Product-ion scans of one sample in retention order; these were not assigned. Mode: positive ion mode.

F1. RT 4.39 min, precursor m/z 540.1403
m/z | rel. int.
:-: | :-:
523.116 | 1000
540.144 | 938
223.064 | 821
283.049 | 667
225.062 | 614
281.051 | 544
207.032 | 336
224.064 | 326
299.074 | 286
282.053 | 239
209.031 | 204
505.109 | 197
301.061 | 174
208.033 | 150
297.084 | 115
300.060 | 85
417.031 | 72
298.081 | 67
523.408 | 40
227.039 | 34
505.129 | 33
267.023 | 30

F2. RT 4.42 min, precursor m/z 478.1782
m/z | rel. int.
:-: | :-:
88.113 | 1000
371.100 | 146
281.049 | 94
355.069 | 84
478.179 | 68
297.082 | 46
223.061 | 25
207.031 | 25
267.000 | 24
221.082 | 23

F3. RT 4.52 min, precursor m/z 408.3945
m/z | rel. int.
:-: | :-:
149.023 | 1000
391.284 | 846
167.034 | 171
279.158 | 140
261.148 | 43
113.132 | 40
71.087 | 30
408.390 | 29

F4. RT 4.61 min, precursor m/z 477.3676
m/z | rel. int.
:-: | :-:
477.369 | 1000
59.063 | 282
460.295 | 31
436.302 | 12
86.070 | 10
376.293 | 9
417.058 | 8
391.279 | 7
149.028 | 6

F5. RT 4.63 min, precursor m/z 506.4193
m/z | rel. int.
:-: | :-:
506.419 | 1000
88.113 | 595
489.312 | 235
433.244 | 62
377.185 | 46
321.133 | 25
116.145 | 18
488.344 | 18

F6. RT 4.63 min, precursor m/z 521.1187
m/z | rel. int.
:-: | :-:
281.051 | 1000
223.059 | 587
521.123 | 559
297.085 | 290
503.104 | 265
207.030 | 217
326.876 | 138
299.059 | 106
459.085 | 75
415.046 | 71
265.029 | 71
400.995 | 61
503.133 | 59
400.964 | 52
147.070 | 50
128.955 | 40
460.989 | 38
147.061 | 32
73.049 | 30
207.043 | 28
223.085 | 26
221.087 | 26

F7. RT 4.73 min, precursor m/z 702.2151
m/z | rel. int.
:-: | :-:
702.214 | 1000
371.102 | 485
355.071 | 422
445.120 | 375
429.088 | 352
341.018 | 184
281.050 | 131
667.177 | 130
223.063 | 105
297.082 | 78
266.999 | 71
519.138 | 33
315.093 | 27
685.189 | 25
207.032 | 25
651.149 | 18
463.133 | 18
503.108 | 16
147.065 | 10
149.045 | 10

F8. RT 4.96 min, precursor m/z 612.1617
m/z | rel. int.
:-: | :-:
612.164 | 1000
355.068 | 546
281.052 | 424
297.077 | 336
371.100 | 240
223.062 | 152
355.086 | 141
297.097 | 124
595.138 | 103
266.994 | 55
299.070 | 44
371.115 | 33
505.069 | 19

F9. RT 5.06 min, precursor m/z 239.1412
m/z | rel. int.
:-: | :-:
239.141 | 1000
163.074 | 402
105.034 | 169
197.094 | 97
59.052 | 58
123.080 | 45
222.156 | 33
221.169 | 33
197.139 | 31
127.048 | 30
152.067 | 27
77.040 | 27
128.033 | 25
84.078 | 25
170.081 | 23
154.086 | 22
133.084 | 15
110.027 | 14
180.973 | 12

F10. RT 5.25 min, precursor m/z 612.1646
m/z | rel. int.
:-: | :-:
612.165 | 1000
281.052 | 953
355.070 | 674
297.082 | 662
595.138 | 313
223.064 | 242
299.060 | 115
207.031 | 98
373.081 | 90
371.101 | 49
266.999 | 43
265.024 | 30

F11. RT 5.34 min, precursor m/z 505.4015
m/z | rel. int.
:-: | :-:
505.401 | 1000
59.063 | 216
392.298 | 47
175.132 | 45
361.024 | 39
174.128 | 36
415.053 | 21
392.278 | 20
211.093 | 20
115.089 | 15
227.060 | 10
149.031 | 8
149.023 | 8
488.366 | 7
449.295 | 7

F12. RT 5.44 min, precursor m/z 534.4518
m/z | rel. int.
:-: | :-:
534.448 | 1000
88.115 | 251
517.335 | 166
363.176 | 132
439.116 | 69
307.111 | 64
517.378 | 62
475.308 | 60
397.030 | 44
517.304 | 37
457.298 | 35
143.117 | 26
517.395 | 25
103.034 | 22
363.160 | 21
457.281 | 12
143.154 | 7

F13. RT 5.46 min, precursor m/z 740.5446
m/z | rel. int.
:-: | :-:
740.555 | 1000
350.333 | 154
88.113 | 52
662.723 | 32
680.487 | 25
557.511 | 22
682.313 | 16
556.509 | 15
705.571 | 8

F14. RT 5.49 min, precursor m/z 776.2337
m/z | rel. int.
:-: | :-:
776.234 | 1000
371.102 | 337
355.069 | 285
445.119 | 206
741.195 | 168
429.089 | 166
503.107 | 126
281.051 | 123
341.017 | 103
519.139 | 49
297.082 | 48
223.063 | 44
266.999 | 42
389.110 | 26
415.037 | 22
207.032 | 14
221.083 | 9
725.168 | 8
147.065 | 8
773.758 | 7

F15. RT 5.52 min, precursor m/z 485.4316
m/z | rel. int.
:-: | :-:
485.433 | 1000
59.062 | 255
468.381 | 25
324.232 | 14
301.143 | 7

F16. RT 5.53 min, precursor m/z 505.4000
m/z | rel. int.
:-: | :-:
59.063 | 1000
283.040 | 135
115.086 | 69
226.188 | 24

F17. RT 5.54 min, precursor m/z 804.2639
m/z | rel. int.
:-: | :-:
804.265 | 1000
414.275 | 404
413.262 | 314
744.445 | 30
801.679 | 24
413.297 | 23
411.943 | 9

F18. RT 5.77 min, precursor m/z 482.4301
m/z | rel. int.
:-: | :-:
482.431 | 1000
441.295 | 199
59.062 | 140
465.397 | 96
464.373 | 78
465.442 | 69
212.128 | 46
441.333 | 45
169.995 | 18
422.234 | 15
212.114 | 10
165.091 | 9
437.408 | 7

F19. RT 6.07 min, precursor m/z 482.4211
m/z | rel. int.
:-: | :-:
482.421 | 1000
465.398 | 732
195.103 | 326
441.308 | 303
213.110 | 177
441.288 | 143
151.115 | 136
167.104 | 124
149.091 | 100
212.117 | 99
123.080 | 94
149.104 | 41
59.065 | 41
465.424 | 31
107.081 | 26
213.121 | 25
88.116 | 24
447.374 | 18
109.103 | 18

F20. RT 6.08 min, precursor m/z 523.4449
m/z | rel. int.
:-: | :-:
463.280 | 1000
132.135 | 821
59.064 | 423
133.138 | 119
59.072 | 119
441.305 | 108

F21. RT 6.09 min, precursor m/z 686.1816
m/z | rel. int.
:-: | :-:
686.179 | 1000
355.071 | 406
371.102 | 320
281.051 | 152
429.091 | 98
297.083 | 73
223.064 | 71
267.001 | 48
391.285 | 44
373.076 | 34
207.032 | 33
669.149 | 30
341.017 | 28
447.098 | 14
279.164 | 14
149.023 | 13
579.104 | 11
265.023 | 9

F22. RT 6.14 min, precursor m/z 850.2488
m/z | rel. int.
:-: | :-:
850.254 | 1000
355.071 | 336
371.102 | 269
445.120 | 179
815.215 | 173
429.089 | 136
341.019 | 88
281.051 | 80
503.109 | 47
266.999 | 37
519.141 | 34
297.083 | 30
223.064 | 28
577.131 | 27
415.037 | 14
221.084 | 12
463.129 | 10
207.031 | 10
389.112 | 10
593.163 | 9
799.185 | 8

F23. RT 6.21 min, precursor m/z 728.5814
m/z | rel. int.
:-: | :-:
717.592 | 1000
680.501 | 256
184.072 | 195
556.510 | 151
728.588 | 120
718.598 | 49
699.026 | 20

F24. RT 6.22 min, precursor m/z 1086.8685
m/z | rel. int.
:-: | :-:
1086.867 | 1000
739.570 | 822
717.601 | 806
718.613 | 137
740.578 | 119
184.074 | 119
717.560 | 91
680.478 | 38
739.605 | 33

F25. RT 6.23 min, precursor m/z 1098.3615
m/z | rel. int.
:-: | :-:
1098.372 | 1000
739.573 | 920
740.582 | 357
680.498 | 103
557.505 | 48
681.500 | 40
741.613 | 28
556.497 | 28
556.517 | 22

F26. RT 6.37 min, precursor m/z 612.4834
m/z | rel. int.
:-: | :-:
612.485 | 1000
549.458 | 515
539.394 | 378
269.103 | 198
251.090 | 146
183.138 | 111
223.097 | 99
477.392 | 84
195.099 | 82
465.398 | 78
500.254 | 73
521.379 | 65
447.395 | 52
225.121 | 51
577.456 | 47
444.197 | 39
500.221 | 37
279.162 | 34
443.179 | 31
207.097 | 31
556.290 | 28
521.406 | 28

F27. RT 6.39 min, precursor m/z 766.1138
m/z | rel. int.
:-: | :-:
580.538 | 1000
581.544 | 262
579.535 | 242
327.288 | 21

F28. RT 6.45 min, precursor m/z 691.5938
m/z | rel. int.
:-: | :-:
413.267 | 1000
691.597 | 425
301.143 | 348
88.114 | 36

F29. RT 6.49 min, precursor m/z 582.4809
m/z | rel. int.
:-: | :-:
582.476 | 1000
565.441 | 361
523.400 | 307
253.103 | 192
59.063 | 134
191.108 | 115
547.444 | 108
302.144 | 88
165.090 | 71
301.139 | 67
547.418 | 56
211.099 | 54
271.115 | 42
235.090 | 39
193.080 | 37
304.153 | 31
580.700 | 29
149.094 | 27
505.378 | 27
303.150 | 26
463.377 | 26
235.108 | 23

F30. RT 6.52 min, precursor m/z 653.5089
m/z | rel. int.
:-: | :-:
653.509 | 1000
59.063 | 42
413.267 | 27
88.119 | 17
302.147 | 15

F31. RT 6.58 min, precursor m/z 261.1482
m/z | rel. int.
:-: | :-:
140.002 | 1000
160.032 | 962
98.975 | 547
99.978 | 507

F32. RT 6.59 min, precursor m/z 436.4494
m/z | rel. int.
:-: | :-:
436.453 | 1000
354.368 | 182
391.282 | 136
149.026 | 117
354.388 | 80
377.142 | 49
167.033 | 27
71.090 | 23
377.118 | 20
167.047 | 8
85.104 | 6

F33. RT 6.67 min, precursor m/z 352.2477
m/z | rel. int.
:-: | :-:
352.247 | 1000
74.098 | 933

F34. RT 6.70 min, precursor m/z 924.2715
m/z | rel. int.
:-: | :-:
924.270 | 1000
371.101 | 282
355.070 | 276
429.089 | 237
445.119 | 179
889.233 | 177
341.018 | 90
281.051 | 68
503.106 | 46
519.140 | 36
266.998 | 33
223.063 | 23
297.083 | 21
651.150 | 16
415.036 | 13
221.084 | 12
577.124 | 12
873.198 | 9
207.030 | 8
593.156 | 7
463.129 | 6
667.172 | 6

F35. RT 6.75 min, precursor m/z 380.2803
m/z | rel. int.
:-: | :-:
102.128 | 1000
380.276 | 282
149.021 | 63
60.085 | 54
149.031 | 28

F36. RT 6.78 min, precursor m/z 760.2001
m/z | rel. int.
:-: | :-:
760.199 | 1000
371.103 | 294
355.069 | 216
281.053 | 70
429.092 | 62
223.063 | 35
267.001 | 30
297.085 | 26
341.009 | 25
445.116 | 19
299.063 | 14
447.093 | 11
207.028 | 8
757.762 | 7

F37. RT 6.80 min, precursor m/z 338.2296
m/z | rel. int.
:-: | :-:
59.063 | 1000
338.228 | 806
256.263 | 284
321.304 | 212
279.158 | 158
60.067 | 83
60.083 | 55
60.089 | 54
83.085 | 43

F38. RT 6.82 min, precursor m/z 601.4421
m/z | rel. int.
:-: | :-:
601.440 | 1000
309.243 | 73
545.394 | 70
487.380 | 58
584.494 | 49
475.376 | 25
486.379 | 8
296.241 | 6

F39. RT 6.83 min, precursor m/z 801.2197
m/z | rel. int.
:-: | :-:
59.065 | 1000
530.195 | 719

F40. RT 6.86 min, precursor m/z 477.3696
m/z | rel. int.
:-: | :-:
477.370 | 1000
59.064 | 249
460.281 | 218
86.071 | 163
460.307 | 119
149.019 | 102
301.146 | 48
177.117 | 37
89.062 | 35
88.110 | 35
123.037 | 31
416.926 | 19
403.195 | 19
167.989 | 12

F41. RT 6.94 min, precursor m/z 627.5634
m/z | rel. int.
:-: | :-:
627.568 | 1000
610.523 | 172
610.501 | 88
59.061 | 85
413.275 | 81
309.244 | 80
515.220 | 77
301.132 | 71
413.260 | 40
349.316 | 32
296.236 | 29
296.253 | 29
310.239 | 20
278.222 | 19
237.151 | 18
88.115 | 16
327.250 | 10
310.255 | 10

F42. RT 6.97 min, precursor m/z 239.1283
m/z | rel. int.
:-: | :-:
163.077 | 1000
239.129 | 522
105.034 | 504
155.050 | 287
183.106 | 249
98.976 | 183
154.087 | 172
59.063 | 118
77.036 | 81
197.103 | 65
88.114 | 43

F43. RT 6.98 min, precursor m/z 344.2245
m/z | rel. int.
:-: | :-:
327.078 | 1000
327.013 | 326
327.201 | 160
303.148 | 102
88.115 | 78
98.984 | 76
250.997 | 73
233.033 | 73
174.991 | 44
215.017 | 36
241.986 | 31
152.061 | 31
303.171 | 29
327.125 | 27

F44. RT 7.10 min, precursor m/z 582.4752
m/z | rel. int.
:-: | :-:
463.374 | 1000
547.479 | 581
165.091 | 454
574.530 | 227
211.101 | 206
537.540 | 165
193.085 | 164
574.507 | 113
547.461 | 111
211.088 | 103
303.144 | 82
564.531 | 56
311.257 | 42
311.277 | 42

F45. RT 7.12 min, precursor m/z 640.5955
m/z | rel. int.
:-: | :-:
88.113 | 1000
534.524 | 568
535.525 | 524
264.270 | 360
553.539 | 345
552.532 | 342
574.523 | 243
89.115 | 213
534.547 | 147
596.513 | 146
265.273 | 109
282.282 | 58
596.477 | 57
517.524 | 49

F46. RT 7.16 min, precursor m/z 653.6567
m/z | rel. int.
:-: | :-:
653.651 | 1000
534.529 | 929
102.129 | 390
264.264 | 387
552.539 | 295
552.516 | 178
536.535 | 108
535.534 | 108
534.504 | 104
282.286 | 98
101.109 | 88
552.590 | 82
265.263 | 76
252.275 | 56
534.562 | 54

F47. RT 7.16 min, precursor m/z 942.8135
m/z | rel. int.
:-: | :-:
534.524 | 1000
552.537 | 768
784.598 | 135
942.803 | 109
784.571 | 73
860.566 | 66
579.531 | 63
264.268 | 45
725.506 | 30

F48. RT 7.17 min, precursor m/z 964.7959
m/z | rel. int.
:-: | :-:
574.517 | 1000
964.796 | 721
413.266 | 170

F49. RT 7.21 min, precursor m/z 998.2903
m/z | rel. int.
:-: | :-:
998.289 | 1000
371.101 | 208
355.070 | 172
429.088 | 146
963.254 | 143
445.121 | 140
503.106 | 82
281.051 | 56
341.018 | 55
519.138 | 28
266.998 | 18
297.082 | 14
223.064 | 13
415.037 | 11
947.220 | 9
725.162 | 9
221.082 | 9
995.103 | 9
741.197 | 8
593.157 | 7
577.125 | 6
207.031 | 5

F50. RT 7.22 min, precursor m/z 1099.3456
m/z | rel. int.
:-: | :-:
823.105 | 1000
1099.354 | 899
784.605 | 624
785.582 | 570
552.531 | 455
784.576 | 434
860.570 | 341
763.596 | 321
860.600 | 227
59.066 | 119
725.521 | 104

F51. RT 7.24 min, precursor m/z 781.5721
m/z | rel. int.
:-: | :-:
781.576 | 1000
492.320 | 72
492.366 | 72
646.449 | 71
492.334 | 51
511.307 | 42

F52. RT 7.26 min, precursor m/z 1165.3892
m/z | rel. int.
:-: | :-:
784.585 | 1000

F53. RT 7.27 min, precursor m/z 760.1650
m/z | rel. int.
:-: | :-:
760.526 | 1000
760.559 | 309
760.587 | 294
760.231 | 265
760.640 | 235
759.550 | 235
760.193 | 221
760.477 | 118
759.484 | 88
760.256 | 59

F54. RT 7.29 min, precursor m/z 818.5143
m/z | rel. int.
:-: | :-:
758.502 | 1000
818.524 | 491
715.460 | 146
445.199 | 30

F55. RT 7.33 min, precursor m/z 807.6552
m/z | rel. int.
:-: | :-:
807.655 | 1000
579.535 | 773
720.556 | 656
580.553 | 71
88.110 | 22

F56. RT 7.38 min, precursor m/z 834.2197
m/z | rel. int.
:-: | :-:
834.221 | 1000
371.103 | 166
355.068 | 149
445.120 | 71
429.088 | 60
281.051 | 44
341.020 | 33
223.063 | 22
266.999 | 19
297.082 | 15
503.109 | 9
447.090 | 7
447.114 | 6
521.111 | 6
831.544 | 6
764.495 | 5
207.031 | 5
299.062 | 5

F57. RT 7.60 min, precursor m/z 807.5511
m/z | rel. int.
:-: | :-:
807.560 | 1000
664.456 | 315
145.108 | 241
579.532 | 107
663.467 | 89
143.154 | 85
747.456 | 84
552.342 | 57
608.388 | 42
143.118 | 41
744.479 | 38
144.121 | 35
744.460 | 30
144.157 | 28
144.135 | 23
663.443 | 23
496.278 | 22
747.429 | 22
722.491 | 21
607.384 | 20
720.589 | 19
747.388 | 16

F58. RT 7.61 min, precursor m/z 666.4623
m/z | rel. int.
:-: | :-:
666.462 | 1000
610.399 | 237
554.340 | 150
553.337 | 112
497.274 | 107
498.275 | 98
609.395 | 97
496.272 | 36
441.210 | 35
552.335 | 28
440.209 | 20
442.220 | 18
439.202 | 10
385.152 | 10
608.415 | 9
495.278 | 6
384.151 | 6
442.196 | 6
328.076 | 5

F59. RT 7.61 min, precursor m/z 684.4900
m/z | rel. int.
:-: | :-:
667.470 | 1000
684.498 | 207
666.436 | 118
555.328 | 104
611.395 | 95
498.286 | 87
499.279 | 82
611.417 | 75
554.326 | 67
610.428 | 59
537.472 | 52
666.505 | 50
425.327 | 47
610.398 | 34
555.374 | 32
497.275 | 30
496.265 | 30
429.085 | 28
553.355 | 24
610.367 | 22
498.256 | 20

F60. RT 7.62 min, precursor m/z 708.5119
m/z | rel. int.
:-: | :-:
708.511 | 1000
663.453 | 435
607.392 | 162
551.327 | 112
495.266 | 103
439.205 | 16
706.240 | 10

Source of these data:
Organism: Mus musculus
Strain: C57BL/6
Run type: standard
Material: lipid standards
Dataset: Metabolomics Workbench ST000676 - GNPS - Effect of high fat diet and streptozotocin treatment on neuropathy
